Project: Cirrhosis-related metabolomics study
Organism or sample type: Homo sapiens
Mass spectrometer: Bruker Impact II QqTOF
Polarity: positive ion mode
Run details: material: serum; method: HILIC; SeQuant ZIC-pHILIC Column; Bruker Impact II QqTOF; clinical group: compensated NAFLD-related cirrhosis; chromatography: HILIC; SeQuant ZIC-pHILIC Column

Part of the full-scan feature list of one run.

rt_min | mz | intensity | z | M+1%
18.51 | 114.066 | 5.0e2 | - | -
18.51 | 566.847 | 4.9e2 | - | -
18.52 | 318.879 | 9.4e2 | - | -
18.52 | 468.868 | 5.5e2 | - | -
18.53 | 384.907 | 1.2e3 | - | -
18.53 | 140.068 | 6.3e2 | - | -
18.55 | 124.922 | 9.2e2 | - | -
18.56 | 220.900 | 1.1e3 | - | -
18.57 | 156.041 | 2.4e3 | - | -
18.59 | 288.889 | 7.2e2 | - | -
18.59 | 332.892 | 4.4e2 | - | -
18.61 | 220.902 | 8.3e2 | - | -
18.66 | 90.977 | 5.3e2 | - | -
18.71 | 132.101 | 4.5e2 | - | -
18.72 | 246.206 | 6.6e2 | - | -
18.76 | 173.984 | 5.7e2 | - | -
18.79 | 112.895 | 7.3e2 | - | -
18.79 | 106.951 | 5.3e2 | - | -
18.80 | 175.027 | 5.2e2 | - | -
18.82 | 246.206 | 9.0e2 | - | -
18.90 | 116.070 | 5.9e2 | - | -
18.90 | 132.101 | 5.7e2 | - | -
18.95 | 112.895 | 4.8e2 | - | -
18.95 | 311.201 | 8.0e2 | - | -
18.95 | 173.984 | 7.6e2 | - | -
18.97 | 90.977 | 4.5e2 | - | -
18.98 | 186.994 | 5.9e2 | - | -
19.01 | 277.013 | 4.7e2 | - | -
19.05 | 175.026 | 7.7e2 | - | -
19.06 | 311.199 | 5.2e2 | - | -
19.08 | 116.986 | 3.7e2 | - | -
19.10 | 140.067 | 1.1e3 | - | -
19.11 | 157.016 | 1.1e3 | - | -
19.16 | 246.205 | 8.7e2 | - | -
19.16 | 173.983 | 5.5e2 | - | -
19.20 | 116.071 | 3.6e2 | - | -
19.23 | 186.995 | 6.0e2 | - | -
19.24 | 116.986 | 4.8e2 | - | -
19.25 | 86.096 | 4.2e2 | - | -
19.26 | 217.037 | 4.0e2 | - | -
19.27 | 177.006 | 4.7e2 | - | -
19.29 | 125.070 | 6.3e2 | - | -
19.29 | 311.200 | 8.8e2 | - | -
19.35 | 73.065 | 5.0e2 | - | -
19.38 | 158.996 | 4.8e2 | - | -
19.38 | 132.102 | 5.2e2 | - | -
19.38 | 217.038 | 5.1e2 | - | -
19.39 | 175.027 | 7.9e2 | - | -
19.41 | 155.973 | 1.0e3 | - | -
19.44 | 116.070 | 4.3e2 | - | -
19.46 | 315.232 | 7.7e2 | - | -
19.50 | 277.013 | 4.0e2 | - | -
19.52 | 175.118 | 5.3e2 | - | -
19.53 | 132.101 | 4.7e2 | - | -
19.53 | 116.986 | 4.6e2 | - | -
19.54 | 217.038 | 5.9e2 | - | -
19.54 | 163.018 | 4.1e2 | - | -
19.57 | 177.007 | 4.3e2 | - | -
19.59 | 125.070 | 6.0e2 | - | -
19.60 | 132.102 | 4.6e2 | - | -
19.65 | 315.231 | 7.1e2 | - | -
19.66 | 163.017 | 4.0e2 | - | -
19.66 | 132.102 | 5.6e2 | - | -
19.67 | 158.996 | 6.1e2 | - | -
19.67 | 217.038 | 4.4e2 | - | -
19.71 | 173.984 | 6.0e2 | - | -
19.72 | 73.065 | 5.0e2 | - | -
19.74 | 125.070 | 5.9e2 | - | -
19.75 | 246.205 | 9.9e2 | - | -
19.77 | 116.070 | 4.8e2 | - | -
19.78 | 172.989 | 4.7e2 | - | -
19.79 | 277.013 | 4.7e2 | - | -
19.80 | 173.984 | 9.0e2 | - | -
19.81 | 217.037 | 4.3e2 | - | -
19.84 | 175.118 | 5.1e2 | - | -
19.85 | 158.995 | 4.9e2 | - | -
19.85 | 163.017 | 4.4e2 | - | -
19.87 | 277.012 | 4.8e2 | - | -
19.87 | 175.027 | 9.7e2 | - | -
19.87 | 73.064 | 5.5e2 | - | -
19.90 | 311.199 | 7.2e2 | - | -
19.93 | 163.016 | 4.6e2 | - | -
19.94 | 82.026 | 1.0e3 | - | -
19.95 | 116.986 | 4.9e2 | - | -
19.95 | 175.118 | 7.5e2 | - | -
19.99 | 175.026 | 6.8e2 | - | -
20.00 | 246.208 | 5.6e2 | - | -
20.03 | 175.026 | 6.8e2 | - | -
20.05 | 116.985 | 5.8e2 | - | -
20.05 | 277.013 | 4.9e2 | - | -
20.07 | 128.070 | 4.3e2 | - | -
20.12 | 158.996 | 6.9e2 | - | -
20.12 | 73.065 | 5.2e2 | - | -
20.12 | 277.012 | 4.4e2 | - | -
20.14 | 163.017 | 4.4e2 | - | -
20.17 | 217.037 | 7.4e2 | - | -
20.22 | 315.231 | 7.0e2 | - | -
20.22 | 329.210 | 5.8e2 | - | -
20.23 | 158.995 | 5.0e2 | - | -
20.23 | 73.065 | 4.5e2 | - | -
20.24 | 163.017 | 4.9e2 | - | -
20.27 | 177.007 | 6.5e2 | - | -
20.28 | 173.984 | 7.2e2 | - | -
20.28 | 277.011 | 5.0e2 | - | -
20.30 | 158.995 | 7.6e2 | - | -
20.30 | 116.985 | 4.3e2 | - | -
20.32 | 175.027 | 6.4e2 | - | -
20.35 | 175.118 | 5.4e2 | - | -
20.38 | 163.017 | 5.6e2 | - | -
20.41 | 305.967 | 5.7e2 | - | -
20.43 | 158.995 | 5.4e2 | - | -
20.44 | 217.037 | 5.8e2 | - | -
20.49 | 329.211 | 5.7e2 | - | -
20.50 | 132.102 | 5.3e2 | - | -
20.51 | 116.986 | 6.4e2 | - | -
20.53 | 173.984 | 6.2e2 | - | -
20.53 | 177.006 | 5.2e2 | - | -
20.54 | 217.037 | 6.0e2 | - | -
20.54 | 130.085 | 3.5e2 | - | -
20.55 | 125.071 | 5.8e2 | - | -
20.56 | 98.975 | 2.2e3 | - | -
20.57 | 329.211 | 5.4e2 | - | -
20.61 | 305.967 | 6.3e2 | - | -
20.64 | 315.232 | 6.7e2 | - | -
20.65 | 175.026 | 8.3e2 | - | -
20.65 | 116.985 | 6.8e2 | - | -
20.65 | 277.012 | 4.8e2 | - | -
20.66 | 246.206 | 8.2e2 | - | -
20.67 | 311.202 | 9.8e2 | - | -
20.67 | 158.996 | 5.8e2 | - | -
20.71 | 163.017 | 5.9e2 | - | -
20.75 | 311.200 | 8.2e2 | - | -
20.79 | 163.017 | 8.4e2 | - | -
20.79 | 73.064 | 3.9e2 | - | -
20.81 | 116.985 | 4.2e2 | - | -
20.82 | 125.070 | 4.8e2 | - | -
20.84 | 305.967 | 7.0e2 | - | -
20.85 | 277.013 | 3.8e2 | - | -
20.86 | 315.232 | 6.9e2 | - | -
20.88 | 140.067 | 6.9e2 | - | -
20.90 | 125.070 | 4.2e2 | - | -
20.91 | 217.037 | 6.8e2 | - | -
20.91 | 315.231 | 6.0e2 | - | -
20.92 | 246.205 | 4.9e2 | - | -
20.93 | 163.017 | 5.9e2 | - | -
20.94 | 173.984 | 5.7e2 | - | -
20.96 | 277.013 | 4.5e2 | - | -
20.97 | 158.995 | 6.4e2 | - | -
20.97 | 177.007 | 5.2e2 | - | -
20.97 | 86.097 | 4.8e2 | - | -
20.98 | 140.068 | 7.2e2 | - | -
20.99 | 311.201 | 7.0e2 | - | -
20.99 | 329.213 | 4.9e2 | - | -
21.00 | 315.233 | 8.8e2 | - | -
21.00 | 217.037 | 5.5e2 | - | -
21.00 | 125.071 | 5.1e2 | - | -
21.03 | 277.012 | 5.5e2 | - | -
21.04 | 128.070 | 4.3e2 | - | -
21.07 | 177.007 | 4.7e2 | - | -
21.09 | 246.207 | 5.2e2 | - | -
21.10 | 132.101 | 6.8e2 | - | -
21.13 | 73.065 | 4.9e2 | - | -
21.13 | 82.026 | 9.8e2 | - | -
21.15 | 128.070 | 6.8e2 | - | -
21.15 | 246.204 | 5.2e2 | - | -
21.15 | 86.097 | 4.0e2 | - | -
21.15 | 175.027 | 6.3e2 | - | -
21.16 | 72.081 | 4.7e2 | - | -
21.17 | 305.967 | 6.7e2 | - | -
21.18 | 172.989 | 5.4e2 | - | -
21.18 | 173.984 | 6.2e2 | - | -
21.19 | 73.064 | 4.8e2 | - | -
21.19 | 128.070 | 7.9e2 | - | -
21.21 | 175.026 | 5.2e2 | - | -
21.22 | 217.037 | 6.2e2 | - | -
21.22 | 177.006 | 4.9e2 | - | -
21.30 | 246.206 | 6.6e2 | - | -
21.31 | 140.067 | 5.0e2 | - | -
21.31 | 217.037 | 7.1e2 | - | -
21.33 | 305.966 | 7.6e2 | - | -
21.33 | 125.070 | 5.4e2 | - | -
21.33 | 132.101 | 4.6e2 | - | -
21.34 | 175.027 | 7.5e2 | - | -
21.34 | 116.986 | 4.0e2 | - | -
21.37 | 177.005 | 5.9e2 | - | -
21.38 | 305.969 | 6.0e2 | - | -
21.40 | 246.204 | 5.6e2 | - | -
21.45 | 163.017 | 7.2e2 | - | -
21.45 | 73.065 | 4.8e2 | - | -
21.45 | 246.206 | 5.1e2 | - | -
21.47 | 158.995 | 7.9e2 | - | -
21.47 | 311.201 | 7.2e2 | - | -
21.47 | 140.067 | 6.9e2 | - | -
21.47 | 305.967 | 6.0e2 | - | -
21.49 | 116.071 | 4.8e2 | - | -
21.52 | 329.211 | 4.6e2 | - | -
21.54 | 116.986 | 5.1e2 | - | -
21.55 | 126.054 | 3.9e2 | - | -
21.56 | 177.006 | 4.6e2 | - | -
21.57 | 132.101 | 4.4e2 | - | -
